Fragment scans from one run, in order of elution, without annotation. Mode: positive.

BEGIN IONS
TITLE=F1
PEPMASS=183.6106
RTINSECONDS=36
83.0585 47
86.0951 96
90.9410 50
93.0430 34
95.0585 165
110.0707 999
111.0726 61
113.9607 55
116.0682 124
121.0362 66
138.0656 124
141.9605 82
155.0923 150
159.9685 78
166.0932 48
178.1339 238
179.1398 44
181.1104 42
END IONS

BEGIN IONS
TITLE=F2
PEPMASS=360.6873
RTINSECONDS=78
84.0436 156
84.0785 196
86.0947 96
110.0702 658
116.0709 999
129.1035 279
156.0835 81
159.0905 66
166.0618 92
176.1212 83
213.1237 94
239.1499 77
245.1329 70
289.1555 263
303.1552 117
305.1693 67
355.1687 70
360.6896 827
END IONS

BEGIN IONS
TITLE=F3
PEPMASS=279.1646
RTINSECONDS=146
86.0940 519
87.0973 31
103.0510 44
120.0778 999
121.0809 87
132.0995 35
166.0821 84
233.1595 22
279.1643 105
END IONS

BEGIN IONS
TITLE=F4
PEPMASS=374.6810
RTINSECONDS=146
84.0422 119
84.0780 127
86.0941 117
102.0520 92
104.0507 85
116.0670 122
120.0779 186
129.0990 123
130.0832 77
147.1079 132
167.0779 662
185.0881 347
215.0804 124
217.1285 185
226.1505 90
233.0902 471
244.1601 999
245.1414 127
END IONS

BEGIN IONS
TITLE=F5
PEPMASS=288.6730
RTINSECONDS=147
83.0575 38
86.0940 286
95.0585 39
110.0685 999
111.0713 48
116.0675 777
117.0711 44
138.0626 44
161.1058 35
178.1298 260
179.1322 26
183.1441 29
206.1258 22
211.1401 31
223.1511 427
224.1545 41
251.1446 469
252.1481 51
END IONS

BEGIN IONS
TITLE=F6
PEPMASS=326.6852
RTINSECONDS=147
84.0390 72
86.0906 374
115.0792 34
130.0415 185
147.0669 246
169.1229 239
183.1377 29
185.1533 429
186.1566 45
191.1350 46
197.1160 165
211.1316 35
213.1468 181
227.0889 152
244.1140 999
245.1175 109
310.1931 153
311.1964 33
END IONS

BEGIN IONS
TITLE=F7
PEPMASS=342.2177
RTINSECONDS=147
86.0908 238
116.0614 29
183.1378 126
199.1684 125
211.1320 136
227.1596 47
229.1404 999
230.1443 108
231.1554 54
342.2178 208
END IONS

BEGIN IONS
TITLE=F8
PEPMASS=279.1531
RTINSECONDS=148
86.0909 999
87.0943 39
103.0444 58
118.0589 21
120.0727 869
121.0779 72
131.0386 23
166.0743 236
167.0783 50
279.1528 136
END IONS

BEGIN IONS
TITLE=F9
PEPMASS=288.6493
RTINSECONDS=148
83.0512 36
86.0872 216
93.0342 25
95.0504 30
110.0595 999
111.0619 47
116.0582 657
117.0610 35
138.0522 35
161.0919 32
178.1152 271
179.1173 26
183.1303 29
206.1079 32
223.1326 370
224.1349 47
251.1247 406
252.1274 56
END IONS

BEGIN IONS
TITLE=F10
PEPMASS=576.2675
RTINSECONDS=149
110.0550 516
116.0535 146
138.0456 59
178.1080 450
183.1226 373
206.0990 51
211.1138 410
223.1233 554
224.1262 67
229.1215 68
251.1141 745
252.1169 103
326.1606 803
327.1629 134
439.2283 59
461.2208 265
462.2242 71
576.2677 999
END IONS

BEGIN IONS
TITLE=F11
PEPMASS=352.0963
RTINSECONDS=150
85.0488 269
86.0804 48
110.0508 31
116.0487 48
119.0132 29
120.0587 21
136.0364 999
137.0367 46
169.0550 149
217.0668 344
218.0701 29
352.0957 63
END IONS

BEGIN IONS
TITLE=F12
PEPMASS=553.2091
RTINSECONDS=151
86.0768 153
120.0531 133
129.0720 88
167.0441 76
183.1074 98
195.0318 57
211.0944 85
212.0544 203
229.1031 462
230.0611 95
239.0843 75
244.0741 147
245.0581 108
309.0739 148
325.1124 213
343.1196 199
440.1514 185
553.2086 999
END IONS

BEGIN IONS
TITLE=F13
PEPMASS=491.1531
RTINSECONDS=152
120.0484 169
136.0386 300
137.0414 33
183.0635 42
199.0546 62
213.0660 256
217.0750 92
227.0418 62
229.0589 98
229.0935 999
230.0959 108
235.0815 100
245.0629 152
247.0626 33
263.0680 60
344.0898 258
345.0925 40
374.0701 59
END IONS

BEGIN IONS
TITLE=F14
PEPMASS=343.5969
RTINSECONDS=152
86.0691 55
112.0521 124
120.0434 107
127.0471 93
142.0537 326
155.0337 72
156.0461 180
157.0596 59
169.0559 176
183.0919 47
185.1084 68
186.0775 125
197.0427 74
214.0637 350
217.0658 53
229.0839 999
230.0865 107
311.0866 100
END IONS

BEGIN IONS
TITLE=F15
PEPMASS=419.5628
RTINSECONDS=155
86.0623 50
120.0335 73
127.0366 83
133.0090 75
155.0204 238
183.0771 126
213.0031 137
217.0488 222
230.0238 999
231.0264 99
240.0760 36
245.0325 126
252.0352 99
337.0909 341
338.0932 62
365.0758 277
366.0787 48
399.0471 122
END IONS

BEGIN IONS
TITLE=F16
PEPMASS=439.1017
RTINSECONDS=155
86.0588 428
87.0614 27
98.0168 58
116.0200 274
125.9993 32
183.0700 556
184.0717 60
211.0526 999
212.0549 103
213.0655 46
229.0557 433
230.0588 42
296.1057 53
324.0882 591
325.0902 96
326.0660 400
327.0679 53
439.1020 830
END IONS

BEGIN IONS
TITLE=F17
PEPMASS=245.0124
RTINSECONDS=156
98.0131 120
103.0050 17
120.0234 601
121.0266 46
130.9858 19
137.0025 12
148.0050 15
152.9925 57
154.0004 394
155.0028 32
172.0312 68
217.0302 92
218.0349 12
245.0123 999
END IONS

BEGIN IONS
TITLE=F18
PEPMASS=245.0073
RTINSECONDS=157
98.0100 157
104.0070 15
120.0216 643
121.0244 52
125.0095 29
125.9832 14
126.0107 18
137.0018 26
152.9876 31
153.9965 300
172.0283 61
189.0448 16
217.0249 61
245.0071 999
END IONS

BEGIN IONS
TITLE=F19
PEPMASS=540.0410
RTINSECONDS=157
86.0538 258
141.0320 111
155.0410 147
183.0219 113
183.0581 178
195.0162 75
200.0403 655
201.0420 71
211.0396 122
215.0324 999
216.0356 106
228.0215 151
294.0359 67
308.0443 88
316.0310 76
409.0408 82
427.0436 85
537.0388 68
END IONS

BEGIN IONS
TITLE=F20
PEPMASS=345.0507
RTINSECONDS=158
86.0536 204
110.0163 999
111.0194 72
116.0130 239
137.9988 72
165.9789 51
178.0461 331
183.0586 70
206.0265 51
211.0398 47
217.0400 39
223.0451 601
224.0460 74
229.0419 673
230.0437 59
234.0082 40
251.0256 775
252.0289 90
END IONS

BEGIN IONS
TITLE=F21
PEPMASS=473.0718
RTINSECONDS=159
86.0589 27
120.0279 88
217.0403 164
218.0431 22
229.0558 999
230.0590 123
245.0230 128
376.0605 63
473.0717 84
END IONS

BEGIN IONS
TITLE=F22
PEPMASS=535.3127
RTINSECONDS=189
116.0705 51
124.0749 40
180.1016 558
181.1057 109
182.1170 176
194.1177 249
196.1703 142
209.1283 32
215.1385 40
237.1959 200
265.1897 510
266.1947 51
293.1861 999
294.1884 191
321.1802 287
322.1793 51
418.2319 75
535.3087 132
END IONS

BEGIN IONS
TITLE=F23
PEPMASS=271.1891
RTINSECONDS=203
88.0761 98
91.0508 73
102.0945 71
106.0844 186
123.1152 62
149.1343 47
151.1443 109
159.0636 64
191.1485 62
195.1395 275
201.0448 62
220.0475 49
230.2483 184
232.8020 69
255.1604 426
256.1618 67
256.2655 75
271.1888 999
END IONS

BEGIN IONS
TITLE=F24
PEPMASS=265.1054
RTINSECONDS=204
84.0404 47
97.0295 83
109.0482 73
110.0680 62
120.0810 101
121.0754 83
130.0622 49
132.0302 62
149.1089 70
165.1382 68
193.0742 68
222.0945 57
229.0893 65
232.1265 73
241.0116 88
253.0735 75
263.1356 83
265.1053 999
END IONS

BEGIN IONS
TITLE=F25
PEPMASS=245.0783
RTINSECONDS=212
81.0688 47
98.0581 89
99.9872 54
120.0790 300
125.0710 94
126.0341 89
148.0697 61
153.0654 54
154.0736 284
155.9685 61
160.0547 59
170.9931 82
189.0055 66
189.1278 82
191.0771 68
200.1053 73
226.2143 70
245.0794 999
END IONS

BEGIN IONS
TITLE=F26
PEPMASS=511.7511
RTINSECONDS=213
143.0049 79
149.1317 91
158.9944 77
185.0183 73
219.0137 71
237.0336 79
245.1122 85
261.0241 91
279.0392 205
280.0561 69
463.2879 86
481.0912 175
491.2327 101
491.7350 75
492.2482 63
500.2436 999
500.7468 472
501.2440 214
END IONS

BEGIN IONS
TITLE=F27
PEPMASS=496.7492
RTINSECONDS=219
85.0288 108
93.0714 97
124.9816 97
189.0078 205
229.1552 90
249.0308 273
267.1007 101
305.0053 82
412.2085 104
412.7054 132
451.0758 95
476.2346 329
476.7325 291
477.2445 82
485.2393 999
485.6893 130
485.7416 500
486.2460 194
END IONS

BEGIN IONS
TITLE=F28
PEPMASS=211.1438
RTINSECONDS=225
86.0942 164
87.1017 26
110.0595 41
126.0448 35
127.1172 81
138.1293 77
154.0752 51
155.0721 26
155.1522 36
156.1257 26
174.0409 42
183.1445 150
188.0593 30
196.1109 57
198.9712 36
202.0749 29
206.0761 24
211.1414 999
END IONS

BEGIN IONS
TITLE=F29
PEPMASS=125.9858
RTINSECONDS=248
84.9588 999
85.0379 53
98.0315 126
103.0214 73
108.0412 116
109.8515 87
115.9613 112
END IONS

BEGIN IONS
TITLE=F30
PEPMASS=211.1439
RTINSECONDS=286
84.9609 42
86.0970 138
96.0784 46
98.0594 85
99.0584 68
114.0836 58
134.0668 49
134.9462 54
138.1286 95
145.0342 63
147.0885 48
148.1162 41
154.0690 51
156.0739 36
170.9651 34
183.1457 39
195.0944 46
211.1455 999
END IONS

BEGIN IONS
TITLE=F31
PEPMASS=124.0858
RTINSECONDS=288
84.9517 50
106.0713 61
124.0850 999
END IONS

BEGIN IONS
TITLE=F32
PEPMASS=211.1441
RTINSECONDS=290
83.9740 39
86.0949 79
98.0600 65
109.0994 36
110.0601 55
113.0521 49
114.0942 95
132.9938 60
135.1115 58
154.0719 110
155.0557 54
155.1491 55
176.8946 41
183.1496 112
185.1421 43
185.1623 66
189.1129 41
211.1455 999
END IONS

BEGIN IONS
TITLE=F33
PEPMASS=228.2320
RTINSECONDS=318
84.0426 151
102.0958 147
109.0948 82
134.9612 78
139.0871 110
151.9578 96
160.0782 115
163.0018 156
163.0246 115
163.9618 110
181.0955 197
182.0892 174
188.0686 110
188.9637 92
228.2346 999
END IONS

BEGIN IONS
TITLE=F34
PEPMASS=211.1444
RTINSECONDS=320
86.0967 170
98.0613 82
114.0940 58
123.0455 50
125.0586 63
135.0916 47
137.0654 50
144.0000 35
145.0877 50
154.0709 53
156.1591 35
170.9131 35
180.0941 27
183.1476 77
207.0583 45
211.1466 999
END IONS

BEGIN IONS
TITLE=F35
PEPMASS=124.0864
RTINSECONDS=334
84.9594 155
106.0743 72
115.9639 54
116.9262 65
124.0883 999
END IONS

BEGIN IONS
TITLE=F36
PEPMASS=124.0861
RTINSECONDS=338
78.0332 118
99.9472 102
124.0885 999
END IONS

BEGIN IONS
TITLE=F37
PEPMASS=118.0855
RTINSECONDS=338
76.9326 108
94.9488 134
98.0109 130
115.0042 67
118.0841 999
END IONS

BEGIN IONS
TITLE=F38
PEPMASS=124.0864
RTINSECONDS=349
86.9226 43
124.0852 999
END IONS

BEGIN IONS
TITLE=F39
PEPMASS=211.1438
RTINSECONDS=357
81.0307 63
81.0696 110
86.0980 216
92.9453 66
98.0550 159
123.0913 96
133.9707 70
135.0426 73
152.0581 83
154.0739 70
155.0813 90
155.1541 66
166.1190 66
177.1522 76
183.1481 139
192.0968 86
195.1750 73
211.1462 999
END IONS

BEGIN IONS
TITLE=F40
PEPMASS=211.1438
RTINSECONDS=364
86.0984 236
87.0980 80
98.0586 66
99.0608 50
113.0723 35
128.9608 35
138.1378 61
142.1214 42
154.0694 82
155.1535 52
162.0737 36
165.1049 33
183.1427 75
184.1491 31
211.1454 999
END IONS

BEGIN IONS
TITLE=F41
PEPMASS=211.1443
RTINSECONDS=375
86.0990 128
98.0595 155
99.0608 105
109.0849 65
110.0577 48
114.0898 60
154.0735 48
169.0457 48
181.0214 83
183.1490 250
211.1456 999
END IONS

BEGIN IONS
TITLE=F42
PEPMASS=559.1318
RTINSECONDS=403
125.0622 45
165.0933 41
169.0918 64
176.9855 43
184.8846 51
194.9967 53
224.0635 43
226.9669 60
272.1276 51
295.1949 62
299.0599 47
302.2008 58
311.1295 43
357.0635 60
360.1814 82
373.0998 113
491.2240 49
559.1292 999
END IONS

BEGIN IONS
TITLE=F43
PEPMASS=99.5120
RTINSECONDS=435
88.0016 353
97.0098 999
97.5099 112
97.7846 77
99.5099 151
END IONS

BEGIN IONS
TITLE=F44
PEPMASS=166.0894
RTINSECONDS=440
120.0806 999
124.0876 235
125.0707 81
131.0461 48
END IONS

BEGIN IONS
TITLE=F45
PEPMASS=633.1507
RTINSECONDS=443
107.9655 65
193.0040 74
201.1192 67
223.0612 79
225.0443 160
227.0376 208
268.0166 69
268.9942 86
287.0054 115
297.0877 67
357.0718 69
358.0463 65
359.0287 91
372.1033 79
373.1025 143
445.1140 81
447.1261 103
633.1509 999
END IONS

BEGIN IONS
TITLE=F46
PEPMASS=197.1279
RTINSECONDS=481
120.0805 196
136.0681 56
154.0707 56
169.1342 154
170.1399 91
172.9774 59
179.1405 98
197.1302 999
END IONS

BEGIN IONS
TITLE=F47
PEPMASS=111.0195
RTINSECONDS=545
79.0024 237
88.0019 404
89.0001 375
95.0249 75
97.0090 999
98.0042 441
99.0068 158
106.0145 341
107.0116 112
END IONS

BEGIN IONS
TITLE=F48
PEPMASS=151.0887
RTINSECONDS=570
93.0657 80
95.0475 118
108.0812 111
109.0645 107
110.0739 76
122.1046 84
125.0826 103
130.0640 80
135.0888 46
136.0964 57
151.0861 999
END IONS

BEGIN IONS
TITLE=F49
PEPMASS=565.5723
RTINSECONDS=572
281.3000 246
282.2828 833
283.2867 123
284.2915 46
299.3088 591
300.3145 142
309.3300 265
310.3153 999
311.3175 162
312.3260 22
327.3415 533
328.3449 82
547.5580 24
548.5650 25
565.5737 839
END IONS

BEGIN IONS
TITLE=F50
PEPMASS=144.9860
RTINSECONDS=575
105.0453 43
115.9671 26
121.9684 999
122.0491 52
122.9684 66
123.9702 169
131.9652 274
132.9623 40
133.9612 96
144.9868 208
END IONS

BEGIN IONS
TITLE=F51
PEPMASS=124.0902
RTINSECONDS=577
82.0687 11
82.9396 9
83.0611 42
84.0568 7
101.0728 8
106.0766 6
107.0685 6
116.9780 8
124.0903 999
END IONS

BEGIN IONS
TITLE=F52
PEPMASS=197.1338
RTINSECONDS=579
120.0853 163
122.1145 116
124.1144 93
129.1070 190
130.0927 125
143.9576 51
154.0907 116
154.9403 56
156.0854 74
156.1790 102
158.9778 112
166.0444 177
169.1422 181
180.1452 88
197.1353 999
END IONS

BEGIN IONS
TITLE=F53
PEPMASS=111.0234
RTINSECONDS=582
77.0396 101
79.0014 203
88.0069 990
97.0119 999
98.0100 262
100.0170 152
106.0149 92
END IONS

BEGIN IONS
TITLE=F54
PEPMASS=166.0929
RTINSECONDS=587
79.0573 37
83.0553 33
91.0606 34
94.0727 30
103.0558 45
118.0654 31
120.0834 999
121.0866 109
121.1078 27
124.0887 210
124.1192 28
125.0877 89
131.0519 43
131.0704 26
135.0921 32
148.0908 76
149.0612 57
149.0853 33
END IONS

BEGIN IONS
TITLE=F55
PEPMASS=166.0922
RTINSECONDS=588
83.0620 30
84.0474 34
84.0714 21
93.0706 26
103.0569 69
120.0833 999
121.0814 42
124.0875 156
125.0865 57
139.1265 20
148.0968 26
149.0615 33
149.1122 31
164.1252 21
166.0961 315
END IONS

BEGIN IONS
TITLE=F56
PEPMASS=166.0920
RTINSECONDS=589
79.0569 22
83.0649 37
98.0749 24
103.0572 38
120.0844 999
121.0886 79
124.0898 131
125.0870 48
139.1289 52
148.0906 46
END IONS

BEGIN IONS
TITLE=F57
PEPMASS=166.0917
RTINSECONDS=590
82.0517 23
93.0731 47
103.0562 75
107.0528 49
108.0522 26
111.0749 23
117.0626 29
120.0832 999
121.0539 26
121.0897 81
123.0945 28
124.0676 23
124.0895 146
125.0891 135
125.1303 23
131.0522 64
148.0861 56
149.0777 44
END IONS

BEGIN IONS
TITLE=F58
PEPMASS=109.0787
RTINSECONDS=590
83.9973 75
88.0067 98
96.0152 64
97.0101 136
99.8923 31
109.0801 999
END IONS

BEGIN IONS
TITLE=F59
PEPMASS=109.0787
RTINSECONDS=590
88.0081 85
93.0458 73
99.5199 158
109.0791 999
END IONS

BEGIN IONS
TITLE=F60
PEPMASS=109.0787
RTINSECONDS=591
80.9406 55
82.0431 67
88.0057 147
106.0163 47
109.0787 999
END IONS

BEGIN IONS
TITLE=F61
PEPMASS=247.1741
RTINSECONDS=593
80.9494 59
86.0991 53
117.9672 76
124.0915 999
125.0931 90
137.0959 84
145.9710 76
148.0917 59
161.1022 73
165.1158 62
176.1269 90
187.1342 84
189.1339 76
205.1248 62
206.0994 48
208.1111 42
208.1327 82
END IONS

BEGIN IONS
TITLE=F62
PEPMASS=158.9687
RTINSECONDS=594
90.9775 999
108.9894 63
117.9606 79
118.9556 66
121.9680 73
144.0897 73
158.9695 54
END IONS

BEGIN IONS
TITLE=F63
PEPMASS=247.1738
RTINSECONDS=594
80.9525 138
116.0603 36
120.0517 48
124.0658 51
124.0895 999
137.1145 51
148.0918 57
165.1216 187
166.1187 87
204.1236 117
206.1466 60
212.8877 51
END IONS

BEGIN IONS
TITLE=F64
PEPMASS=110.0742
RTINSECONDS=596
79.0013 108
93.0448 48
97.0128 62
110.0738 999
END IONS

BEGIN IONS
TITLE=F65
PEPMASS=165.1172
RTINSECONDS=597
81.0501 40
83.0593 137
84.0497 41
85.0773 53
107.0621 108
110.0881 47
111.0531 49
120.0847 256
121.0796 100
123.0945 100
124.0893 257
125.0787 75
131.0485 38
147.0775 38
147.0965 94
148.0903 128
149.0840 70
165.1178 999
END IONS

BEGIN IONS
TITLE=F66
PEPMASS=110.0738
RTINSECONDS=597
92.0519 38
97.0146 47
98.0121 33
110.0760 999
END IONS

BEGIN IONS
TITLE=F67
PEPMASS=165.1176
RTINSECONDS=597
79.0560 35
83.0640 208
98.1018 39
107.0626 114
109.0810 52
120.0790 196
123.0942 49
124.0890 234
125.0729 42
125.1125 49
131.0427 49
137.1144 44
147.0819 58
148.0899 91
149.0775 121
149.1228 40
150.0830 47
165.1197 999
END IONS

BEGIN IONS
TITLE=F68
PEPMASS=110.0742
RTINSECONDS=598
88.0072 82
97.0111 51
110.0743 999
END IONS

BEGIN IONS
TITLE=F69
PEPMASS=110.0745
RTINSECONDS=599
83.0613 46
88.0075 110
92.0531 59
95.0738 37
97.0179 80
110.0740 999
END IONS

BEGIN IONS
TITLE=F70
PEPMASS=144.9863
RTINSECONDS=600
85.0428 22
121.9691 999
123.9665 139
131.9651 319
133.9646 62
144.9866 156
END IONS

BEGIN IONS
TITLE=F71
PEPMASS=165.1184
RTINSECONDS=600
83.0623 230
94.0678 29
108.0552 35
108.0741 41
120.0874 79
120.1103 22
122.0686 36
123.0926 68
124.0912 208
125.0868 85
131.0388 18
135.1060 38
147.0940 24
148.0935 129
149.0845 68
165.1192 999
END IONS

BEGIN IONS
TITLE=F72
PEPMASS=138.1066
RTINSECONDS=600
95.0252 49
97.0792 186
98.0732 64
122.0802 84
138.1060 999
END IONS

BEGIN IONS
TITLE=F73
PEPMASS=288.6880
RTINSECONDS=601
83.0643 91
86.0978 291
110.0745 911
111.0662 82
116.0740 999
166.0628 88
178.1380 420
179.1351 82
193.1680 79
194.1078 76
206.1307 112
215.9090 97
223.1602 426
227.8676 97
234.1277 88
249.1520 88
251.1616 464
263.9033 91
END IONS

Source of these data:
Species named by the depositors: Homo sapiens
Acquired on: maXis
Strain: Bacteroides dorei CL02T00C15
Medium: tryptic soy broth
Method: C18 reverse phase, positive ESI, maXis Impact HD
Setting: anaerobic
Material: culture supernatant
Extract: SPE, 100% methanol elution
Data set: HMP cultures full set
